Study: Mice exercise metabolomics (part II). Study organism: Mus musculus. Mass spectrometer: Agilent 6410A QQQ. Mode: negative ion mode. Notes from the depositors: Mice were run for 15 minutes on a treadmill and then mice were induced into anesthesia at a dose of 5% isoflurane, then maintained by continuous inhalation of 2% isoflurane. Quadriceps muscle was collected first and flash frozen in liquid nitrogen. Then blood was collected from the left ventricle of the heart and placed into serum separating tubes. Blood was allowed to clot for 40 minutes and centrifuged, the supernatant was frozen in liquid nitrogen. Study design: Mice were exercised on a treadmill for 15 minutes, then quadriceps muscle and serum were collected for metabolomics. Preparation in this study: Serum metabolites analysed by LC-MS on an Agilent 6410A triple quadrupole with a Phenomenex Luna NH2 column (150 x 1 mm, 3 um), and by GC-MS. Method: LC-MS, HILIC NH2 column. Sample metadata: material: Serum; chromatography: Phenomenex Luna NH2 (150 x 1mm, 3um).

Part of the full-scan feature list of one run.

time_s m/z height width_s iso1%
600 314.049 9.1e2 20 -
601 301.094 1.8e3 19 -
601 619.134 1.0e3 10 -
602 301.098 1.7e3 13 25
602 202.047 1.6e3 16 -
602 315.106 9.0e2 15 -
603 315.045 1.7e3 29 -
603 242.127 8.4e2 6 -
604 171.028 2.9e3 47 -
604 364.129 1.9e3 18 -
604 433.122 1.7e3 13 -
605 352.130 2.1e3 16 -
606 275.093 2.7e3 18 -
606 367.103 1.3e3 12 -
606 387.114 8.0e2 21 -
607 178.099 2.5e3 19 -
607 1041.403 2.3e3 15 53
608 151.051 2.3e3 24 -
608 217.054 1.2e3 5 -
608 910.322 9.7e2 20 -
609 648.216 2.0e3 20 27
609 482.245 9.0e2 12 -
609 230.988 8.5e2 6 -
609 1167.445 8.4e2 17 -
610 137.036 1.6e3 6 -
610 242.122 1.1e3 15 -
610 241.214 9.7e2 18 -
611 323.098 3.1e3 22 -
611 167.102 1.4e3 11 -
611 258.080 1.3e3 9 -
611 199.039 8.4e2 8 -
612 905.337 2.6e3 18 37
612 169.082 2.1e3 22 11
612 837.256 1.5e3 22 52
612 309.083 1.3e3 23 -
612 180.990 1.0e3 6 -
613 575.152 2.5e3 25 -
613 1083.386 1.9e3 16 54
614 160.061 2.8e3 10 -
614 277.088 1.1e3 20 -
614 332.104 1.1e3 18 36
614 523.202 9.4e2 16 -
615 881.235 1.3e3 14 31
615 115.076 1.3e3 52 -
616 633.108 1.0e3 17 -
617 300.077 2.4e3 9 -
617 268.087 1.4e3 15 -
617 324.100 9.4e2 12 -
618 879.239 1.5e3 14 38
618 665.213 1.4e3 21 30
618 562.179 1.3e3 23 -
618 301.090 1.1e3 22 -
618 324.094 1.0e3 20 -
618 129.091 8.8e2 12 -
618 233.070 8.1e2 4 -
619 359.032 1.2e3 6 -
620 319.056 2.9e3 23 18
620 146.081 2.6e3 11 -
620 675.093 1.5e3 16 34
620 373.003 9.4e2 22 -
621 276.064 1.4e3 12 -
622 412.991 3.6e3 25 -
622 88.042 8.1e2 14 -
623 677.091 1.5e3 18 -
623 212.023 1.0e3 18 -
623 474.943 9.2e2 27 -
623 154.944 8.6e2 16 -
624 458.225 2.7e3 13 32
624 256.078 1.7e3 13 -
624 377.015 1.6e3 30 -
624 470.950 1.2e3 29 -
624 438.163 8.1e2 8 -
625 285.103 1.6e3 32 -
625 220.108 1.1e3 12 -
625 136.892 1.0e3 22 -
626 359.038 1.4e3 15 -
626 143.108 1.3e3 110 -
627 298.990 1.2e3 24 -
627 199.170 9.7e2 46 -
627 413.073 9.4e2 12 -
628 379.010 9.1e2 9 -
629 383.114 2.6e3 14 -
629 270.976 1.7e3 26 -
630 414.989 2.6e3 31 -
630 319.058 2.1e3 20 -
630 472.946 1.6e3 20 -
630 193.052 1.2e3 6 -
630 416.989 1.1e3 18 -
630 193.004 8.4e2 18 -
631 199.806 1.2e3 6 -
631 413.079 1.0e3 12 -
631 430.963 8.4e2 16 -
632 309.111 2.3e3 10 -
632 434.972 8.8e2 31 -
632 419.087 8.1e2 11 -
632 405.080 8.1e2 8 -
633 176.046 1.4e3 40 -
633 288.985 1.3e3 21 -
633 321.054 1.1e3 17 -
633 189.048 9.6e2 14 -
633 185.996 9.3e2 12 -
633 168.964 8.5e2 7 -
634 216.098 2.4e3 16 -
634 162.840 9.9e2 9 -
634 724.476 8.0e2 7 -
635 227.202 9.8e2 38 -
636 274.055 1.7e3 39 -
638 160.843 1.4e3 52 -
638 173.026 1.2e3 7 -
638 208.938 1.2e3 19 -
639 181.024 2.4e3 27 -
639 280.983 8.6e2 32 -
640 258.848 1.4e3 14 -
640 130.993 1.1e3 59 -
640 345.090 1.1e3 34 -
640 132.922 1.0e3 27 -
640 250.832 8.7e2 7 -
642 185.022 1.5e3 9 -
642 248.045 1.2e3 34 -
643 185.024 1.4e3 14 -
643 286.907 8.4e2 9 -
644 176.984 3.0e3 77 -
644 149.046 1.5e3 12 -
644 230.986 1.2e3 36 -
644 208.072 9.8e2 39 -
644 181.966 8.4e2 15 -
645 150.887 1.6e3 36 -
647 152.884 2.0e3 32 -
647 193.055 1.5e3 37 -
647 261.099 1.3e3 7 -
647 122.969 1.1e3 31 -
648 249.036 2.9e3 43 -
648 142.021 1.5e3 40 -
648 268.801 1.4e3 25 -
648 233.000 9.9e2 20 -
648 307.113 9.3e2 13 -
649 94.926 2.6e3 33 -
649 256.852 1.9e3 23 -
649 258.850 1.6e3 15 -
649 162.839 1.3e3 48 -
649 246.982 9.4e2 19 -
650 256.236 1.3e3 106 -
650 200.891 1.2e3 28 -
650 286.911 1.0e3 13 -
650 270.799 1.0e3 25 -
650 266.806 1.0e3 13 -
650 180.927 9.6e2 29 -
650 198.966 8.6e2 20 -
651 176.046 1.3e3 49 -
651 210.932 9.1e2 19 -
651 250.836 9.1e2 16 -
652 208.935 1.9e3 19 -
652 198.893 1.8e3 25 -
652 232.924 1.5e3 23 -
652 261.058 1.1e3 20 -
652 204.971 8.0e2 17 -
653 116.970 2.4e3 39 -
653 152.939 1.6e3 33 -
653 246.899 1.0e3 25 -
653 231.063 8.3e2 24 -
654 92.929 3.6e3 37 -
654 187.048 1.8e3 5 -
654 154.945 1.8e3 30 -
654 238.885 9.3e2 9 -
655 355.036 1.4e3 6 -
655 274.052 9.8e2 10 -
655 112.052 8.0e2 46 -
656 134.899 2.4e3 17 -
656 255.110 1.8e3 14 -
656 188.940 1.5e3 28 -
656 335.076 9.6e2 12 -
657 469.101 2.0e3 24 -
657 181.016 1.3e3 7 -
657 705.995 8.7e2 55 -
657 156.957 8.4e2 29 -
658 227.202 1.1e3 10 -
659 402.968 1.3e3 29 -
660 400.972 3.8e3 26 -
660 458.929 1.9e3 30 -
660 460.927 1.2e3 17 -
660 420.957 1.1e3 27 -
660 344.016 1.0e3 28 -
660 145.061 8.4e2 7 -
661 545.163 1.1e3 15 -
661 136.894 1.0e3 20 -
662 422.955 9.6e2 10 -
662 284.269 8.1e2 14 -
663 398.975 3.5e3 29 -
663 487.205 2.7e3 19 24
663 364.997 1.9e3 22 -
663 327.022 1.8e3 21 -
663 342.019 1.7e3 21 -
663 590.109 1.6e3 16 -
663 707.017 1.4e3 21 30
663 593.102 1.3e3 16 -
664 362.998 2.5e3 24 -
664 307.039 2.5e3 21 -
664 517.149 1.2e3 13 -
664 611.088 1.2e3 16 -
664 735.293 1.1e3 10 -
664 306.047 9.0e2 13 -
664 607.076 8.9e2 17 -
664 372.099 8.4e2 8 -
664 575.101 8.3e2 11 -
665 489.163 3.5e3 11 27
665 647.063 3.0e3 18 -
665 649.060 3.0e3 18 23
665 1027.324 2.9e3 10 48
665 329.085 2.8e3 14 25
665 839.190 2.8e3 13 43
665 495.171 2.8e3 12 31
665 269.064 2.8e3 18 -
665 286.061 2.3e3 8 19
665 897.148 2.0e3 13 34
665 547.128 2.0e3 7 -
665 163.098 1.7e3 16 -
665 1085.281 1.7e3 10 43
665 838.195 1.6e3 12 -
665 127.052 1.6e3 17 -
665 155.066 1.6e3 21 -
665 137.037 1.4e3 19 -
665 218.055 1.1e3 19 -
666 553.128 2.1e3 14 22
666 163.101 2.0e3 14 -
666 895.153 1.7e3 15 44
666 164.085 1.6e3 14 -
666 795.213 1.2e3 11 -
666 705.021 1.0e3 21 -
666 955.107 1.0e3 14 -
666 549.117 9.8e2 15 -
666 301.029 9.6e2 13 -
666 230.057 9.1e2 20 -
666 384.979 9.1e2 26 -
666 880.028 8.5e2 11 -
667 263.055 1.2e3 78 -
667 152.084 1.0e3 16 -
667 957.092 9.6e2 10 -
667 309.069 8.9e2 12 -
668 345.013 1.5e3 22 -
668 737.249 1.4e3 9 37
668 365.056 1.0e3 17 -
669 837.193 3.8e3 14 -
669 293.087 1.1e3 16 -
669 648.065 8.6e2 17 -
670 174.064 1.4e3 12 -
671 306.043 9.9e2 19 -
671 356.990 8.7e2 12 -
672 451.091 2.7e3 37 -
672 299.037 2.1e3 18 -
672 356.997 8.7e2 17 -
674 450.093 9.4e2 29 -
675 179.056 1.2e3 22 -
675 193.057 9.9e2 9 -
676 179.059 1.4e3 14 -
676 456.933 1.4e3 32 -
679 335.083 9.5e2 27 -
680 193.054 1.1e3 8 -
681 345.085 1.1e3 20 -
681 227.203 8.6e2 22 -
681 256.852 8.5e2 32 -
682 131.083 1.3e3 49 -
682 200.890 8.9e2 36 -
683 132.921 1.1e3 44 -
683 258.849 8.4e2 21 -
684 94.926 1.9e3 57 -
684 181.000 1.1e3 10 -
684 136.893 1.0e3 31 -
685 469.101 2.6e3 30 21
685 468.104 9.7e2 25 -
686 92.929 2.8e3 50 -
686 121.030 9.2e2 93 -
687 142.020 1.0e3 21 -
688 198.893 1.3e3 28 -
690 267.108 1.1e3 20 -
691 152.885 1.4e3 58 -
691 130.994 8.3e2 57 -
692 143.108 1.2e3 69 -
692 345.213 9.8e2 17 -
692 181.005 9.7e2 12 -
693 285.096 2.1e3 5 -
695 116.969 1.8e3 51 -
695 305.042 1.0e3 6 -
695 162.041 8.3e2 12 -
697 285.093 1.7e3 11 -
697 297.077 1.0e3 9 -
697 230.987 8.4e2 26 -
698 331.102 8.0e2 12 -
699 343.016 1.5e3 6 -
701 339.036 8.1e2 27 -
702 193.056 1.1e3 59 -
703 150.887 1.4e3 50 -
704 165.041 1.6e3 9 -
705 154.947 2.0e3 58 -
705 248.048 1.3e3 14 -
705 724.494 9.2e2 20 -
705 181.008 8.9e2 10 -
706 343.013 1.1e3 10 -
706 331.106 9.6e2 28 -
709 285.099 1.6e3 13 -
711 149.046 2.9e3 10 -
711 723.495 1.6e3 18 -
712 136.893 1.2e3 46 -
713 721.479 1.3e3 12 40
714 719.465 3.4e3 13 43
714 195.051 2.8e3 13 -
715 585.332 2.5e3 16 29
715 248.046 1.8e3 33 -
715 170.834 1.1e3 36 -
716 210.933 3.2e3 45 -
716 585.326 2.0e3 8 36
716 601.325 1.6e3 14 35
716 398.130 1.1e3 14 -
718 121.031 9.5e2 32 -
719 134.896 3.1e3 78 -
719 258.921 8.9e2 32 -
720 195.814 3.1e3 10 -
721 195.811 3.2e3 69 -
721 162.840 2.1e3 70 -
721 194.908 1.1e3 21 -
721 166.019 9.0e2 17 -
722 683.475 2.5e3 12 41
722 288.910 1.6e3 27 -
722 743.459 1.2e3 17 39
722 344.020 8.8e2 9 -
723 699.493 1.5e3 17 41
723 285.089 1.2e3 7 -
724 283.265 2.6e3 59 22
725 172.959 3.8e3 66 -
725 230.989 9.4e2 34 -
727 695.470 2.0e3 15 52
728 234.923 9.1e2 21 -
729 177.035 8.2e2 11 -
730 307.069 1.0e3 12 -
730 250.984 1.0e3 10 -
735 487.282 8.5e2 45 -
736 194.905 1.1e3 12 -
737 308.098 2.4e3 11 -
737 648.471 1.6e3 17 -
737 124.006 1.1e3 11 -
738 327.017 1.2e3 15 -
739 160.843 2.1e3 7 -
739 152.939 9.2e2 12 -
739 172.830 8.5e2 6 -
740 286.913 4.0e3 48 -
740 197.808 3.9e3 71 -
740 288.070 8.3e2 10 -
741 647.466 3.9e3 14 -
742 199.806 2.2e3 62 -
742 274.054 2.2e3 44 -
742 339.034 1.4e3 18 -
742 345.091 1.4e3 60 -
742 645.452 1.0e3 12 54
742 164.837 9.7e2 20 -
742 250.981 9.5e2 19 -
742 283.057 9.0e2 6 -
742 115.076 9.0e2 19 -
742 341.031 8.4e2 21 -
743 880.021 1.0e3 31 -
743 276.050 9.3e2 35 -
744 1040.038 1.4e3 94 -
744 705.990 9.5e2 6 -
744 330.082 8.7e2 45 -
745 711.469 1.5e3 14 -
745 401.175 8.7e2 8 -
745 226.105 8.1e2 17 -
746 256.241 9.4e2 10 -
747 199.813 1.6e3 5 -
748 172.966 3.5e3 5 -
748 263.059 1.1e3 8 -
748 176.054 9.3e2 6 -
748 712.475 8.2e2 14 -
750 119.031 9.6e2 6 -
750 136.898 8.6e2 6 -
751 345.096 1.6e3 6 -
752 261.063 2.1e3 8 -
752 641.426 2.0e3 15 43
752 271.164 8.4e2 8 -
753 341.033 1.1e3 10 -
754 141.018 3.9e3 37 8
754 94.927 1.0e3 13 -
754 164.836 8.3e2 21 -
755 151.027 3.0e3 13 20
755 283.266 2.4e3 19 -
755 199.806 2.1e3 111 -
755 143.109 1.4e3 22 -
755 124.008 9.5e2 22 -
756 327.016 1.3e3 5 -
756 316.065 1.1e3 44 -
757 806.988 9.5e2 34 -
757 329.094 8.7e2 72 -
758 324.096 3.8e3 6 -
758 339.037 1.6e3 41 -
758 285.097 1.2e3 6 -
758 130.993 8.1e2 22 -
759 325.021 2.9e3 35 -
759 157.125 1.9e3 136 -
759 331.108 1.3e3 24 -
759 174.956 1.1e3 45 -
759 276.051 9.2e2 12 -
759 388.131 8.5e2 13 -
